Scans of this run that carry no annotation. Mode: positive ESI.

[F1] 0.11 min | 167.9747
#1 149.0232 | 100
#2 116.9662 | 48
#3 80.9453 | 22
#4 144.9610 | 21
#5 139.9820 | 19
#6 121.0284 | 18
#7 130.9818 | 12
#8 134.9776 | 10
#9 150.0260 | 9
#10 98.9554 | 9
#11 126.9503 | 8
#12 146.0302 | 7
#13 154.9693 | 7
#14 146.9610 | 6

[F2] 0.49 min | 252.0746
#1 144.9609 | 100
#2 126.9503 | 54
#3 116.9661 | 31
#4 98.9555 | 15
#5 145.9611 | 12
#6 143.9648 | 12
#7 80.9446 | 6
#8 124.9552 | 5
#9 114.9709 | 4
#10 167.9761 | 4
#11 134.9769 | 3
#12 187.0083 | 3
#13 158.9767 | 2
#14 108.9400 | 2

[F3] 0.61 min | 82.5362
#1 80.0347 | 100
#2 71.0293 | 36
#3 81.0334 | 23
#4 77.0086 | 7
#5 69.0269 | 6
#6 58.9980 | 5
#7 72.0282 | 4
#8 60.9955 | 3

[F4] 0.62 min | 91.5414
#1 80.0346 | 100
#2 71.0294 | 53
#3 89.0402 | 19
#4 81.0335 | 12
#5 58.9980 | 8
#6 82.0138 | 7
#7 77.0083 | 5
#8 90.0386 | 3
#9 69.0274 | 3
#10 62.0240 | 2
#11 83.0152 | 1
#12 60.0212 | 1

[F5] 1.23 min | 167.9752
#1 149.0234 | 100
#2 121.0283 | 19
#3 116.9662 | 13
#4 120.0810 | 12
#5 150.0275 | 11
#6 146.0298 | 10
#7 80.9453 | 6
#8 139.9826 | 6
#9 144.9611 | 5
#10 123.0138 | 4
#11 110.0085 | 4
#12 118.0349 | 3
#13 65.0386 | 3
#14 146.9607 | 3

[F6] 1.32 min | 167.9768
#1 149.0230 | 100
#2 121.0284 | 23
#3 116.9660 | 18
#4 150.0264 | 10
#5 139.9817 | 8
#6 80.9451 | 7
#7 144.9604 | 7
#8 146.0288 | 6
#9 118.0345 | 4
#10 128.0188 | 4
#11 98.9560 | 3
#12 123.0138 | 3
#13 110.0084 | 3
#14 93.0335 | 3

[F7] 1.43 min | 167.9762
#1 149.0234 | 100
#2 121.0286 | 18
#3 116.9665 | 17
#4 150.0269 | 10
#5 139.9820 | 9
#6 80.9451 | 7
#7 144.9613 | 6
#8 93.0340 | 5
#9 146.0304 | 4
#10 118.0356 | 4
#11 110.0080 | 3
#12 98.9556 | 3
#13 65.0389 | 3
#14 146.9601 | 3

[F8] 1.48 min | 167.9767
#1 149.0232 | 100
#2 121.0285 | 21
#3 116.9662 | 17
#4 80.9449 | 9
#5 150.0268 | 7
#6 139.9819 | 7
#7 144.9609 | 5
#8 146.0298 | 5
#9 154.9695 | 4
#10 98.9556 | 4
#11 93.0339 | 3
#12 110.0088 | 3
#13 146.9609 | 3
#14 123.0131 | 3

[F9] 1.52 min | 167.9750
#1 149.0232 | 100
#2 121.0284 | 21
#3 116.9660 | 18
#4 150.0266 | 11
#5 80.9452 | 9
#6 139.9823 | 9
#7 144.9605 | 8
#8 146.0296 | 6
#9 128.0191 | 5
#10 98.9556 | 4
#11 134.9767 | 3
#12 93.0342 | 3
#13 65.0388 | 3
#14 110.0086 | 3

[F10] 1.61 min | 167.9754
#1 149.0234 | 100
#2 121.0286 | 21
#3 116.9664 | 20
#4 150.0264 | 11
#5 139.9824 | 8
#6 144.9611 | 7
#7 80.9451 | 6
#8 146.0300 | 5
#9 98.9553 | 4
#10 65.0384 | 4
#11 134.9772 | 3
#12 167.9765 | 3
#13 128.0194 | 3
#14 93.0340 | 3

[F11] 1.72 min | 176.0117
#1 125.0022 | 100
#2 106.9919 | 58
#3 97.0076 | 52
#4 116.9762 | 40
#5 143.0124 | 10
#6 148.0177 | 8
#7 78.9971 | 8
#8 152.9981 | 5
#9 130.0074 | 5
#10 146.0288 | 4
#11 97.9684 | 4
#12 134.9864 | 4
#13 88.9822 | 4
#14 158.0027 | 3

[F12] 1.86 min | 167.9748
#1 149.0231 | 100
#2 116.9658 | 22
#3 121.0284 | 21
#4 144.9610 | 10
#5 150.0266 | 9
#6 139.9827 | 9
#7 80.9450 | 9
#8 98.9557 | 7
#9 146.0299 | 5
#10 118.0354 | 4
#11 126.9507 | 4
#12 65.0384 | 4
#13 128.0190 | 3
#14 90.9031 | 3

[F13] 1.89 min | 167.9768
#1 149.0236 | 100
#2 116.9664 | 22
#3 121.0283 | 20
#4 144.9613 | 10
#5 80.9450 | 10
#6 150.0271 | 8
#7 139.9824 | 8
#8 146.0303 | 5
#9 98.9556 | 3
#10 154.9693 | 3
#11 126.9507 | 3
#12 134.9776 | 3
#13 65.0385 | 3
#14 130.9821 | 3

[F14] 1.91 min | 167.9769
#1 149.0233 | 100
#2 121.0283 | 22
#3 116.9660 | 20
#4 150.0267 | 12
#5 139.9819 | 12
#6 144.9606 | 11
#7 80.9449 | 10
#8 146.0301 | 6
#9 98.9557 | 5
#10 65.0386 | 4
#11 154.9692 | 4
#12 126.9505 | 3
#13 122.0319 | 3
#14 93.0335 | 3

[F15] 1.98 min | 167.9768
#1 149.0234 | 100
#2 116.9665 | 22
#3 121.0285 | 18
#4 144.9614 | 11
#5 80.9448 | 11
#6 139.9821 | 10
#7 150.0269 | 9
#8 146.0301 | 6
#9 98.9555 | 5
#10 154.9694 | 4
#11 134.9772 | 4
#12 167.9778 | 3
#13 110.0087 | 3
#14 126.9502 | 3

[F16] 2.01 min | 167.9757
#1 149.0235 | 100
#2 116.9661 | 20
#3 121.0286 | 17
#4 139.9825 | 12
#5 150.0271 | 11
#6 80.9452 | 10
#7 144.9615 | 10
#8 98.9556 | 7
#9 146.0302 | 5
#10 65.0385 | 4
#11 126.9499 | 4
#12 167.9760 | 4
#13 134.9774 | 3
#14 146.9610 | 3

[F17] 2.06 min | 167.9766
#1 149.0230 | 100
#2 116.9660 | 26
#3 121.0282 | 23
#4 139.9820 | 13
#5 80.9451 | 13
#6 144.9609 | 12
#7 150.0260 | 11
#8 98.9558 | 7
#9 146.0294 | 6
#10 126.9506 | 4
#11 146.9600 | 4
#12 154.9691 | 3
#13 130.9816 | 3
#14 93.0326 | 3

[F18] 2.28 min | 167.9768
#1 149.0232 | 100
#2 116.9662 | 29
#3 121.0283 | 20
#4 144.9612 | 16
#5 139.9822 | 15
#6 80.9449 | 13
#7 150.0267 | 12
#8 98.9560 | 8
#9 134.9765 | 6
#10 146.0302 | 4
#11 126.9506 | 4
#12 130.9817 | 4
#13 110.0085 | 4
#14 93.0326 | 3

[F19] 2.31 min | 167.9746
#1 149.0234 | 100
#2 116.9662 | 34
#3 121.0284 | 24
#4 139.9820 | 15
#5 80.9451 | 12
#6 144.9608 | 10
#7 150.0267 | 10
#8 98.9556 | 9
#9 134.9769 | 6
#10 167.9773 | 4
#11 154.9691 | 4
#12 126.9506 | 4
#13 146.0304 | 4
#14 65.0382 | 3

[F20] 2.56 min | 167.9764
#1 149.0232 | 100
#2 116.9662 | 39
#3 121.0281 | 22
#4 139.9820 | 20
#5 80.9450 | 18
#6 144.9608 | 15
#7 98.9558 | 10
#8 150.0264 | 10
#9 126.9503 | 7
#10 154.9695 | 6
#11 146.0304 | 6
#12 114.9705 | 4
#13 134.9762 | 4
#14 115.9699 | 4

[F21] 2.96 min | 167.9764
#1 149.0235 | 100
#2 116.9664 | 62
#3 80.9451 | 26
#4 139.9822 | 24
#5 144.9615 | 21
#6 121.0289 | 19
#7 98.9556 | 15
#8 126.9506 | 10
#9 154.9697 | 9
#10 146.0295 | 8
#11 150.0265 | 8
#12 134.9765 | 7
#13 167.9776 | 6
#14 130.9817 | 5

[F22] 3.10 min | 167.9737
#1 149.0232 | 100
#2 116.9660 | 58
#3 139.9818 | 35
#4 80.9451 | 33
#5 144.9613 | 27
#6 121.0284 | 22
#7 98.9556 | 17
#8 150.0269 | 11
#9 134.9763 | 9
#10 126.9507 | 9
#11 154.9692 | 9
#12 146.0297 | 7
#13 167.9774 | 6
#14 117.9666 | 5

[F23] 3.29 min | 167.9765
#1 149.0230 | 100
#2 116.9661 | 77
#3 80.9448 | 35
#4 144.9614 | 33
#5 139.9818 | 32
#6 121.0284 | 22
#7 98.9557 | 15
#8 134.9763 | 14
#9 150.0264 | 13
#10 154.9692 | 12
#11 126.9508 | 10
#12 167.9770 | 9
#13 114.9710 | 9
#14 146.0294 | 8

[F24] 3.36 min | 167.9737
#1 149.0235 | 100
#2 116.9665 | 58
#3 139.9824 | 31
#4 144.9612 | 30
#5 80.9450 | 29
#6 121.0286 | 20
#7 98.9559 | 16
#8 167.9775 | 9
#9 126.9502 | 8
#10 134.9769 | 8
#11 150.0269 | 8
#12 154.9692 | 8
#13 131.9537 | 5
#14 128.0198 | 5

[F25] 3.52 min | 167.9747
#1 149.0233 | 100
#2 116.9662 | 71
#3 139.9820 | 35
#4 144.9613 | 30
#5 80.9451 | 27
#6 121.0287 | 25
#7 98.9561 | 21
#8 134.9768 | 13
#9 126.9504 | 11
#10 154.9697 | 10
#11 150.0263 | 10
#12 167.9773 | 9
#13 146.0299 | 9
#14 121.9716 | 8

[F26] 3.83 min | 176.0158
#1 125.0023 | 100
#2 97.0079 | 57
#3 106.9920 | 54
#4 116.9761 | 35
#5 148.0179 | 13
#6 143.0127 | 11
#7 152.9974 | 8
#8 78.9972 | 8
#9 130.0078 | 4
#10 120.0235 | 4
#11 176.0150 | 3
#12 123.0126 | 3
#13 146.0292 | 3
#14 81.0130 | 2

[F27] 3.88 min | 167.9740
#1 149.0235 | 100
#2 116.9660 | 50
#3 121.0285 | 23
#4 139.9824 | 21
#5 80.9451 | 20
#6 144.9616 | 20
#7 98.9558 | 14
#8 150.0269 | 11
#9 154.9691 | 9
#10 134.9767 | 7
#11 126.9506 | 7
#12 146.0302 | 5
#13 167.9763 | 5
#14 114.9704 | 5

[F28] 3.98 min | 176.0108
#1 125.0020 | 100
#2 106.9921 | 50
#3 97.0075 | 49
#4 116.9763 | 32
#5 78.9971 | 10
#6 148.0179 | 9
#7 143.0126 | 7
#8 130.0075 | 6
#9 134.9860 | 5
#10 152.9969 | 4
#11 146.0294 | 4
#12 176.0132 | 3
#13 158.0028 | 3
#14 97.9684 | 2

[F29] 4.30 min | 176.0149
#1 125.0022 | 100
#2 106.9918 | 64
#3 97.0078 | 52
#4 116.9762 | 36
#5 143.0127 | 9
#6 148.0182 | 9
#7 78.9974 | 6
#8 152.9976 | 6
#9 130.0076 | 4
#10 88.9810 | 3
#11 72.9860 | 3
#12 134.9876 | 3
#13 56.9648 | 3
#14 115.0194 | 3

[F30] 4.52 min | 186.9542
#1 149.0238 | 100
#2 139.0154 | 63
#3 84.9600 | 63
#4 165.9816 | 34
#5 114.9698 | 33
#6 130.0101 | 28
#7 137.9872 | 25
#8 152.9748 | 18
#9 142.9655 | 14
#10 120.9805 | 14
#11 121.0292 | 14
#12 78.9497 | 12
#13 153.9724 | 9
#14 132.9820 | 9

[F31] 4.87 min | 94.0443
#1 53.0386 | 100
#2 56.9653 | 44
#3 81.0334 | 42
#4 78.0458 | 28
#5 80.0355 | 28

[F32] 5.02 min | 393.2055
#1 393.2100 | 100
#2 227.0119 | 27
#3 149.0236 | 16
#4 183.0224 | 9
#5 246.9697 | 7
#6 209.0039 | 7
#7 245.0231 | 4
#8 229.0123 | 4
#9 167.0338 | 4
#10 351.3243 | 4
#11 71.0843 | 4
#12 329.0486 | 3
#13 165.0130 | 3
#14 307.1383 | 3

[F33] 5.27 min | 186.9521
#1 149.0233 | 100
#2 139.0153 | 77
#3 130.0104 | 28
#4 84.9596 | 20
#5 165.9818 | 15
#6 121.0047 | 13
#7 137.9868 | 12
#8 114.9713 | 11
#9 102.9936 | 10
#10 167.0328 | 8
#11 152.9735 | 7
#12 112.0001 | 7
#13 162.0088 | 6
#14 166.9812 | 5

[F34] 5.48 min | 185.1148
#1 139.0155 | 100
#2 149.0234 | 82
#3 130.0099 | 42
#4 121.0048 | 22
#5 111.9997 | 21
#6 84.9599 | 20
#7 102.9939 | 15
#8 132.9791 | 11
#9 151.0252 | 11
#10 130.9814 | 9
#11 116.0125 | 9
#12 131.9816 | 8
#13 141.9785 | 7
#14 116.9665 | 7

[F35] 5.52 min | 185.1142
#1 139.0154 | 100
#2 149.0231 | 60
#3 130.0104 | 46
#4 84.9592 | 23
#5 121.0047 | 22
#6 111.9999 | 22
#7 132.9788 | 19
#8 102.9945 | 15
#9 131.9825 | 12
#10 167.0343 | 9
#11 97.9689 | 9
#12 93.9893 | 8
#13 130.9811 | 7
#14 151.0251 | 6

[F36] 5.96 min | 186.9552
#1 149.0235 | 100
#2 139.0157 | 47
#3 130.0101 | 26
#4 121.0287 | 12
#5 167.0343 | 10
#6 111.9997 | 9
#7 137.9869 | 8
#8 84.9595 | 7
#9 102.9941 | 7
#10 165.9817 | 6
#11 114.9706 | 5
#12 65.0389 | 3
#13 152.9744 | 3
#14 93.9891 | 3

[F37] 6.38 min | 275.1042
#1 253.0186 | 100
#2 273.1675 | 86
#3 213.9225 | 60
#4 203.9394 | 41
#5 235.0076 | 32
#6 255.0083 | 30
#7 183.9110 | 26
#8 216.9949 | 24
#9 211.0190 | 19
#10 236.0113 | 17
#11 225.0253 | 16
#12 226.9661 | 16
#13 105.0350 | 15
#14 175.0072 | 15

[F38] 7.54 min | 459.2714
#1 299.1494 | 100
#2 171.0139 | 79
#3 121.0137 | 45
#4 137.0089 | 40
#5 281.1380 | 26
#6 153.0029 | 21
#7 300.1512 | 19
#8 155.0186 | 19
#9 459.2743 | 17
#10 263.1273 | 15
#11 297.1333 | 13
#12 222.0640 | 11
#13 315.1440 | 8
#14 172.0139 | 8

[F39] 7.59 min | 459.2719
#1 299.1499 | 100
#2 171.0141 | 89
#3 121.0135 | 49
#4 137.0087 | 36
#5 300.1512 | 27
#6 153.0034 | 20
#7 459.2752 | 20
#8 281.1394 | 20
#9 222.0635 | 18
#10 155.0187 | 17
#11 263.1288 | 13
#12 297.1342 | 12
#13 279.1237 | 10
#14 315.1444 | 10

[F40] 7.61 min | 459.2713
#1 299.1492 | 100
#2 171.0142 | 70
#3 121.0135 | 46
#4 137.0086 | 39
#5 281.1388 | 24
#6 153.0032 | 22
#7 155.0191 | 21
#8 300.1516 | 20
#9 459.2736 | 16
#10 263.1273 | 15
#11 297.1330 | 14
#12 222.0637 | 13
#13 91.0538 | 8
#14 315.1459 | 8

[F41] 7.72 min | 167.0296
#1 149.0231 | 100
#2 121.0284 | 23
#3 150.0266 | 10
#4 127.1228 | 8
#5 65.0386 | 3
#6 93.0337 | 3
#7 72.0806 | 2
#8 122.0320 | 2
#9 57.0701 | 1

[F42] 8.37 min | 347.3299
#1 347.3301 | 100
#2 137.0960 | 50
#3 307.1870 | 25
#4 238.0000 | 25
#5 214.9848 | 22
#6 219.9901 | 19
#7 57.0700 | 19
#8 196.9734 | 17
#9 239.9710 | 15
#10 221.9859 | 11
#11 216.9797 | 10
#12 206.9700 | 10
#13 284.9671 | 6
#14 198.9695 | 6

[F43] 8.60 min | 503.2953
#1 443.2770 | 100
#2 383.2551 | 73
#3 503.2967 | 51
#4 444.2793 | 23
#5 500.3920 | 5
#6 501.3762 | 4
#7 232.9802 | 3
#8 250.9901 | 3
#9 234.8599 | 3
#10 272.9716 | 2
#11 211.0000 | 2
#12 62.9814 | 2
#13 315.1907 | 2
#14 196.9622 | 2

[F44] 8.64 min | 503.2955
#1 443.2768 | 100
#2 383.2558 | 86
#3 503.2982 | 64
#4 444.2805 | 29
#5 385.2627 | 3
#6 501.3713 | 3
#7 232.9781 | 2
#8 500.3960 | 2
#9 272.9742 | 2
#10 210.9978 | 1
#11 250.9910 | 1
#12 109.1014 | 1

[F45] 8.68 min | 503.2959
#1 443.2769 | 100
#2 383.2557 | 90
#3 503.2982 | 57
#4 384.2589 | 20
#5 445.2837 | 5
#6 501.3734 | 3
#7 232.9784 | 3
#8 500.3951 | 1
#9 334.8886 | 1
#10 210.9978 | 1
#11 336.8864 | 1

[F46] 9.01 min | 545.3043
#1 210.9975 | 100
#2 485.2871 | 42
#3 545.3074 | 29
#4 486.2917 | 12
#5 212.0003 | 10
#6 425.2660 | 9
#7 62.9820 | 5
#8 229.0073 | 4
#9 236.1486 | 2
#10 107.0852 | 2
#11 377.0181 | 2
#12 445.2909 | 2
#13 542.3370 | 2
#14 487.2935 | 1

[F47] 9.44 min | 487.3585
#1 487.3607 | 100
#2 427.2824 | 13
#3 469.2908 | 1
#4 81.0698 | 1
#5 109.1008 | 1
#6 135.1168 | 1

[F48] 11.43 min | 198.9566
#1 61.0108 | 100
#2 108.9469 | 98
#3 106.9489 | 77
#4 196.9628 | 25
#5 156.9504 | 9
#6 154.9530 | 6
#7 46.9953 | 6
#8 103.0216 | 5
#9 73.0291 | 5
#10 158.1538 | 4
#11 181.9394 | 4
#12 71.0491 | 3
#13 75.0261 | 2
#14 136.9419 | 2

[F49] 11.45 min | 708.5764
#1 210.9975 | 100
#2 708.5781 | 26
#3 212.0008 | 9
#4 446.3473 | 7
#5 472.3626 | 5
#6 229.0079 | 4
#7 706.5636 | 4
#8 377.0248 | 3
#9 498.3797 | 2
#10 236.1495 | 2
#11 474.3793 | 1

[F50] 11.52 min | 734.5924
#1 734.5930 | 100
#2 474.3795 | 37
#3 232.9793 | 19
#4 732.5787 | 16
#5 496.3644 | 13
#6 399.0071 | 8
#7 250.9915 | 5
#8 456.3682 | 4
#9 133.0852 | 4
#10 210.9999 | 3
#11 89.0601 | 3
#12 236.1502 | 3
#13 478.3538 | 3
#14 494.3498 | 3

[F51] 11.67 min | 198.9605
#1 108.9472 | 100
#2 61.0109 | 94
#3 106.9492 | 81
#4 198.9615 | 41
#5 196.9630 | 22
#6 103.0212 | 8
#7 156.9508 | 7
#8 46.9956 | 5
#9 154.9527 | 5
#10 73.0279 | 5
#11 63.0268 | 5
#12 45.9876 | 3
#13 71.0499 | 3
#14 118.0442 | 2

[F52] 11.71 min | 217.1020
#1 217.1047 | 100
#2 215.1252 | 20
#3 174.8390 | 19
#4 63.0261 | 9
#5 61.0110 | 8
#6 154.9513 | 8
#7 156.9513 | 6
#8 200.9970 | 5
#9 125.0145 | 4
#10 94.9318 | 3
#11 73.0279 | 3
#12 177.0612 | 2
#13 85.0259 | 2
#14 181.1186 | 2

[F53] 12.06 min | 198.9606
#1 108.9472 | 100
#2 61.0107 | 84
#3 106.9492 | 73
#4 198.9609 | 33
#5 196.9632 | 24
#6 103.0218 | 9
#7 154.9522 | 7
#8 156.9499 | 7
#9 73.0280 | 6
#10 46.9953 | 6
#11 64.0146 | 3
#12 118.0440 | 2
#13 63.0266 | 2
#14 134.9437 | 2

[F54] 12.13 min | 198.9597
#1 108.9471 | 100
#2 61.0108 | 91
#3 106.9492 | 73
#4 198.9612 | 32
#5 196.9633 | 22
#6 103.0212 | 7
#7 156.9499 | 7
#8 154.9523 | 6
#9 46.9953 | 5
#10 73.0288 | 3
#11 183.9370 | 3
#12 181.9395 | 3
#13 64.0140 | 3
#14 118.0456 | 3

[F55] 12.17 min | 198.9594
#1 61.0108 | 100
#2 108.9470 | 94
#3 106.9493 | 85
#4 62.0186 | 63
#5 198.9611 | 41
#6 196.9634 | 27
#7 156.9504 | 8
#8 46.9953 | 7
#9 154.9527 | 6
#10 103.0208 | 5
#11 73.0283 | 4
#12 64.0142 | 3
#13 183.9377 | 3
#14 107.9525 | 3

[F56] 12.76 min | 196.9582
#1 106.9493 | 100
#2 61.0108 | 91
#3 108.9469 | 56
#4 72.0809 | 9
#5 154.9528 | 9
#6 103.0214 | 8
#7 156.9494 | 6
#8 46.9954 | 4
#9 181.9403 | 4
#10 118.0451 | 3
#11 57.0696 | 2
#12 45.9875 | 2
#13 136.1202 | 2
#14 107.9526 | 2

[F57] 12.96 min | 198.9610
#1 108.9468 | 100
#2 61.0107 | 94
#3 106.9491 | 79
#4 198.9606 | 43
#5 196.9627 | 24
#6 156.9501 | 10
#7 46.9953 | 6
#8 73.0280 | 6
#9 154.9520 | 5
#10 118.0453 | 3
#11 75.0262 | 3
#12 183.9364 | 3
#13 71.0489 | 3
#14 109.9501 | 2

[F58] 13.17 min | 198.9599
#1 61.0108 | 100
#2 108.9470 | 92
#3 106.9491 | 79
#4 198.9608 | 39
#5 196.9631 | 23
#6 46.9954 | 8
#7 156.9503 | 8
#8 103.0214 | 8
#9 73.0284 | 7
#10 154.9527 | 6
#11 63.0065 | 6
#12 118.0457 | 3
#13 181.9389 | 3
#14 64.0142 | 3

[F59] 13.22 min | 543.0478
#1 210.9974 | 100
#2 133.0854 | 12
#3 89.0596 | 10
#4 212.0008 | 7
#5 177.1120 | 5
#6 62.9820 | 4
#7 229.0071 | 3
#8 327.2001 | 3
#9 45.0339 | 2
#10 234.8604 | 2
#11 196.9621 | 2
#12 119.0520 | 1

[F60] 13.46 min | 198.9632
#1 61.0109 | 100
#2 108.9471 | 93
#3 106.9492 | 82
#4 198.9607 | 37
#5 196.9631 | 25
#6 46.9954 | 7
#7 103.0214 | 7
#8 156.9501 | 6
#9 154.9531 | 5
#10 73.0285 | 4
#11 64.0150 | 3
#12 75.0262 | 2
#13 118.0446 | 2
#14 109.9498 | 2

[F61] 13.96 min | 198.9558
#1 61.0109 | 100
#2 108.9468 | 93
#3 106.9491 | 79
#4 62.0186 | 66
#5 196.9630 | 18
#6 103.0213 | 8
#7 156.9504 | 8
#8 46.9954 | 7
#9 154.9520 | 6
#10 73.0283 | 5
#11 71.0494 | 4
#12 64.0144 | 4
#13 183.9364 | 3
#14 45.0339 | 2

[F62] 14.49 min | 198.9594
#1 108.9469 | 100
#2 61.0107 | 100
#3 106.9490 | 79
#4 198.9607 | 33
#5 196.9630 | 24
#6 156.9505 | 8
#7 103.0211 | 7
#8 73.0282 | 6
#9 154.9524 | 6
#10 45.9879 | 5
#11 118.0443 | 3
#12 71.0489 | 3
#13 136.9411 | 2
#14 181.9392 | 2

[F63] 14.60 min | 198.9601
#1 61.0108 | 100
#2 108.9470 | 96
#3 106.9491 | 78
#4 198.9604 | 35
#5 196.9627 | 25
#6 156.9501 | 7
#7 103.0218 | 6
#8 154.9526 | 6
#9 73.0287 | 5
#10 46.9948 | 5
#11 183.9358 | 4
#12 64.0145 | 4
#13 181.9391 | 3
#14 71.0495 | 3

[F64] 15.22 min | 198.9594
#1 108.9472 | 100
#2 61.0108 | 97
#3 106.9491 | 79
#4 198.9611 | 44
#5 196.9631 | 20
#6 103.0216 | 7
#7 46.9953 | 7
#8 156.9506 | 6
#9 154.9520 | 6
#10 183.9371 | 5
#11 73.0286 | 5
#12 64.0142 | 4
#13 136.9419 | 3
#14 109.9499 | 3

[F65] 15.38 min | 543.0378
#1 210.9977 | 100
#2 89.0596 | 11
#3 133.0857 | 9
#4 212.0009 | 8
#5 62.9819 | 6
#6 229.0084 | 4
#7 177.1117 | 3
#8 45.0340 | 3
#9 327.2008 | 2
#10 119.0524 | 2
#11 196.9632 | 2
#12 234.8618 | 1
#13 198.9611 | 1

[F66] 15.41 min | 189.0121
#1 149.0233 | 100
#2 121.0290 | 15
#3 167.0336 | 13
#4 150.0263 | 10
#5 123.9644 | 10
#6 133.9594 | 3
#7 187.2251 | 2
#8 93.0354 | 2
#9 105.0697 | 1
#10 64.9286 | 1

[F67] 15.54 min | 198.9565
#1 108.9469 | 100
#2 61.0108 | 93
#3 106.9491 | 76
#4 62.0186 | 67
#5 196.9626 | 25
#6 156.9504 | 8
#7 103.0214 | 8
#8 73.0285 | 6
#9 46.9954 | 5
#10 154.9527 | 5
#11 183.9373 | 4
#12 71.0494 | 3
#13 64.0144 | 2
#14 118.0447 | 2

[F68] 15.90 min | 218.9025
#1 125.0020 | 100
#2 106.9920 | 74
#3 176.0130 | 65
#4 158.0029 | 58
#5 116.9758 | 33
#6 128.9504 | 19
#7 97.0076 | 18
#8 150.0142 | 18
#9 166.0289 | 18
#10 148.0187 | 17
#11 134.8537 | 14
#12 136.8507 | 14
#13 213.8980 | 12
#14 211.9004 | 12

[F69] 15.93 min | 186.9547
#1 149.0232 | 100
#2 139.0153 | 45
#3 130.0102 | 18
#4 121.0050 | 12
#5 111.9994 | 8
#6 102.9944 | 7
#7 84.9594 | 6
#8 167.0331 | 6
#9 116.0124 | 3
#10 93.9895 | 3
#11 56.9650 | 2
#12 165.9824 | 2
#13 137.9873 | 2
#14 153.0257 | 2

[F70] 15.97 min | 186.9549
#1 149.0235 | 100
#2 139.0155 | 68
#3 130.0102 | 32
#4 111.9997 | 13
#5 121.0049 | 12
#6 84.9597 | 9
#7 102.9950 | 8
#8 167.0336 | 6
#9 165.9820 | 4
#10 131.9743 | 4
#11 56.9654 | 4
#12 93.9893 | 4
#13 151.0253 | 3
#14 148.0191 | 3

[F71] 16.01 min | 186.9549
#1 149.0233 | 100
#2 139.0153 | 70
#3 130.0099 | 37
#4 84.9600 | 18
#5 111.9999 | 14
#6 121.0050 | 12
#7 102.9945 | 11
#8 167.0335 | 10
#9 165.9827 | 8
#10 151.0258 | 6
#11 93.9894 | 6
#12 114.9715 | 5
#13 137.9871 | 5
#14 142.9661 | 5

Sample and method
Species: Taonia atomaria
Mass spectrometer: LCMS-qTOF
Preparation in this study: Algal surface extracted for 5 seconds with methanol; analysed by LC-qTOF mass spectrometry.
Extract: methanol, 5 s surface rinse
Material: algal surface extract
Study: Taonia atomaria COHESION project surface extract
